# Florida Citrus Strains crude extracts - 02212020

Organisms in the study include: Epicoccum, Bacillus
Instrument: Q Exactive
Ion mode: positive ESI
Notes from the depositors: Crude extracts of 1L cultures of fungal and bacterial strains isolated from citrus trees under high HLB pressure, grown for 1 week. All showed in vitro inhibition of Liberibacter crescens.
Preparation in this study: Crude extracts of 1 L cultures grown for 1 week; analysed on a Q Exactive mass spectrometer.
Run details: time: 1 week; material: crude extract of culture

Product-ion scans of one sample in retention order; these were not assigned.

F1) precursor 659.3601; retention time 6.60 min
masses: [177.089, 207.100, 253.141, 269.136, 283.152, 301.163]
heights: [100.0, 78.0, 8.9, 4.1, 47.9, 9.3]

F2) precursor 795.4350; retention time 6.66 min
masses: [177.089, 193.120, 207.100, 223.131, 237.110, 253.142, 267.121, 269.137, 283.152, 301.163, 329.194, 359.206, 377.216, 445.217, 475.228]
heights: [100.0, 3.8, 82.9, 6.6, 4.5, 18.5, 4.8, 2.3, 42.7, 8.0, 9.9, 3.2, 5.7, 2.1, 3.0]

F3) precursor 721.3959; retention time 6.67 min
masses: [163.073, 177.089, 181.098, 207.100, 239.126, 253.141, 267.121, 269.137, 283.152, 301.163, 315.178]
heights: [8.4, 100.0, 2.3, 93.9, 5.4, 10.9, 6.8, 6.2, 67.8, 17.3, 3.5]

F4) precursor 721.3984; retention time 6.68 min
masses: [163.073, 177.089, 181.098, 207.100, 239.126, 253.142, 267.121, 269.137, 283.152, 301.163, 315.178]
heights: [8.2, 100.0, 3.6, 93.1, 5.2, 10.9, 4.3, 6.9, 68.0, 15.6, 2.7]

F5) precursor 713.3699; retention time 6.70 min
masses: [123.081, 177.089, 207.100, 261.108, 293.134, 305.134, 337.161, 367.172, 369.187, 399.198, 413.214, 651.332, 683.359, 713.366]
heights: [2.2, 9.8, 6.2, 3.6, 2.3, 3.0, 100.0, 29.1, 43.8, 9.4, 4.7, 50.3, 20.7, 9.3]

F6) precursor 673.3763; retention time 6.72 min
masses: [177.089, 207.099, 253.141, 283.152, 301.162, 329.194]
heights: [100.0, 75.0, 4.5, 38.1, 2.8, 2.0]

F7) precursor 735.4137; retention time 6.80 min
masses: [177.089, 207.099, 253.141, 283.152, 301.162, 329.194, 359.205, 377.215]
heights: [100.0, 81.2, 6.2, 52.9, 5.1, 5.1, 6.0, 3.5]

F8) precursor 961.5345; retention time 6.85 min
masses: [163.073, 165.089, 177.089, 195.100, 207.100, 237.111, 239.126, 253.142, 269.136, 283.152, 301.163, 315.179, 359.205, 377.215, 521.274, 553.296, 583.306, 597.324]
heights: [11.9, 2.7, 100.0, 6.3, 87.2, 4.0, 10.4, 15.7, 8.1, 54.4, 11.4, 6.3, 2.8, 5.3, 5.0, 2.9, 3.5, 17.1]

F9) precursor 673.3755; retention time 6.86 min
masses: [177.089, 207.100, 253.142, 283.152, 301.163, 329.194]
heights: [100.0, 76.4, 4.7, 37.6, 7.0, 2.3]

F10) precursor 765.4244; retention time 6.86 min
masses: [177.089, 207.100, 253.141, 269.137, 283.152, 301.163, 329.194, 359.205, 377.216]
heights: [100.0, 85.6, 10.0, 3.6, 55.1, 9.8, 9.4, 6.4, 9.0]

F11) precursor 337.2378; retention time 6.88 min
masses: [81.071, 83.086, 91.055, 93.071, 95.086, 107.086, 109.102, 119.086, 121.102, 123.081, 123.117, 133.102, 135.117, 137.097, 147.117, 149.133, 319.226, 319.264]
heights: [27.1, 16.6, 44.7, 17.3, 55.1, 33.1, 72.3, 19.5, 40.9, 100.0, 38.3, 20.6, 30.7, 19.3, 15.9, 37.3, 52.1, 34.2]

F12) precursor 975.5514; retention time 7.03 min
masses: [163.073, 177.089, 178.093, 207.100, 208.103, 223.132, 237.110, 239.127, 253.142, 267.120, 269.137, 283.152, 284.156, 301.163, 313.162, 315.180, 377.218, 597.324]
heights: [12.1, 97.3, 6.3, 100.0, 7.8, 4.7, 10.8, 7.5, 15.3, 2.8, 5.2, 60.9, 3.2, 12.8, 4.9, 6.4, 4.7, 4.9]

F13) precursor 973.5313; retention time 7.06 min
masses: [163.073, 177.089, 193.120, 207.100, 209.115, 223.131, 237.110, 239.126, 253.142, 269.137, 283.152, 301.163, 313.163, 329.194, 377.216, 445.218, 475.229, 597.323]
heights: [13.8, 100.0, 4.0, 87.0, 3.6, 8.1, 12.1, 10.1, 18.3, 4.0, 41.3, 8.0, 3.6, 4.8, 4.5, 3.3, 5.4, 9.0]

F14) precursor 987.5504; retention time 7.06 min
masses: [177.089, 207.100, 253.142, 269.137, 283.152, 301.163, 329.194, 359.205, 377.216, 597.324]
heights: [100.0, 82.7, 7.2, 3.2, 46.8, 9.6, 2.6, 3.7, 7.3, 5.6]

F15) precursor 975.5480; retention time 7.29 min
masses: [163.073, 177.089, 207.100, 237.111, 239.126, 253.142, 269.136, 283.152, 301.163, 313.163, 315.179, 329.194, 359.206, 377.216, 597.324, 629.349]
heights: [15.1, 100.0, 89.6, 5.2, 12.3, 17.6, 4.8, 48.5, 11.7, 2.6, 5.3, 2.9, 3.3, 6.8, 21.9, 2.6]

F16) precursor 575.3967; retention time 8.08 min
masses: [81.073, 83.089, 85.079, 86.063, 95.089, 97.079, 107.089, 109.104, 121.104, 123.084, 123.120, 135.120, 167.121, 176.147, 183.117, 190.163, 365.297, 575.392]
heights: [3.2, 2.2, 2.1, 2.8, 6.6, 4.5, 2.9, 6.1, 3.5, 7.2, 4.4, 2.3, 2.6, 19.6, 2.6, 2.7, 100.0, 30.5]

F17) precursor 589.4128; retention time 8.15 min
masses: [86.061, 86.097, 136.113, 176.144, 181.134, 190.160, 197.129, 365.296, 589.413]
heights: [3.9, 2.4, 2.5, 23.2, 4.3, 4.2, 2.2, 100.0, 27.1]

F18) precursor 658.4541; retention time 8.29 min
masses: [187.076, 215.071, 217.087, 219.066, 233.082, 243.066, 261.077, 263.092, 275.128, 279.087, 289.144, 307.082, 317.139, 325.093, 335.150, 363.218, 381.156, 391.213]
heights: [53.0, 96.1, 27.1, 45.9, 74.2, 26.8, 55.2, 48.7, 25.3, 38.2, 100.0, 53.7, 76.1, 41.6, 34.2, 30.2, 36.8, 77.0]

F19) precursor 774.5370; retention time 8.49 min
masses: [229.087, 257.082, 275.092, 289.144, 303.088, 303.159, 321.098, 331.155, 339.109, 349.093, 359.150, 367.104, 377.161, 423.166, 433.223, 451.236, 507.297, 553.303]
heights: [31.4, 42.4, 44.6, 15.7, 61.3, 17.2, 78.0, 39.9, 23.8, 22.9, 47.4, 42.4, 59.9, 37.7, 100.0, 20.8, 40.1, 15.2]

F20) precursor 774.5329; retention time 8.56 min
masses: [201.091, 215.071, 229.087, 257.082, 275.093, 285.079, 303.088, 303.160, 321.098, 331.155, 349.166, 359.150, 367.104, 377.162, 405.229, 433.224, 479.301, 507.297]
heights: [11.8, 14.3, 58.3, 100.0, 21.5, 8.1, 19.4, 23.2, 13.4, 42.4, 10.0, 26.5, 7.9, 12.2, 40.1, 45.7, 19.5, 40.2]

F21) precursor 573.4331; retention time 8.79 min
masses: [95.086, 109.102, 123.117, 177.089, 193.121, 207.100, 223.131, 253.142, 283.153, 329.195, 465.355]
heights: [2.2, 2.3, 2.3, 100.0, 3.8, 50.0, 2.3, 13.7, 15.1, 9.7, 4.5]

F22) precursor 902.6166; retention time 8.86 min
masses: [283.097, 301.108, 311.092, 329.103, 347.114, 357.098, 375.109, 385.166, 393.120, 413.160, 431.172, 439.125, 449.183, 459.241, 487.234, 495.187, 505.245, 561.308]
heights: [50.9, 31.6, 39.7, 74.2, 36.0, 30.4, 100.0, 61.1, 26.0, 38.1, 56.2, 34.9, 27.6, 28.4, 84.8, 27.6, 55.7, 98.1]

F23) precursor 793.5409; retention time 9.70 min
masses: [85.077, 131.082]
heights: [100.0, 17.1]

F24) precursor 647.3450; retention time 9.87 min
masses: [80.949, 90.978, 124.938, 142.939, 158.965, 216.901, 216.924, 226.953, 238.908, 241.760, 255.172, 260.891, 306.895, 307.898, 335.138, 527.394, 629.511, 647.342]
heights: [2.8, 55.1, 3.1, 2.7, 29.6, 3.4, 3.1, 28.5, 4.8, 2.6, 3.6, 4.7, 17.3, 2.9, 2.8, 7.6, 3.0, 100.0]

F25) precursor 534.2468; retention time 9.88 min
masses: [90.978, 262.925, 284.054, 294.036, 304.056, 322.067, 426.203, 440.219, 482.230, 498.227, 516.235, 534.246]
heights: [1.7, 1.5, 1.3, 1.7, 2.6, 16.5, 5.2, 3.0, 1.9, 1.9, 46.4, 100.0]

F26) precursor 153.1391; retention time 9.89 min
masses: [79.997, 88.005, 89.003, 92.007, 98.008, 100.015, 101.012, 112.019, 115.965, 117.960, 118.968, 135.971, 140.976, 153.139]
heights: [10.5, 8.0, 100.0, 2.3, 22.2, 10.1, 19.8, 30.9, 3.4, 30.8, 5.2, 18.7, 9.7, 6.2]
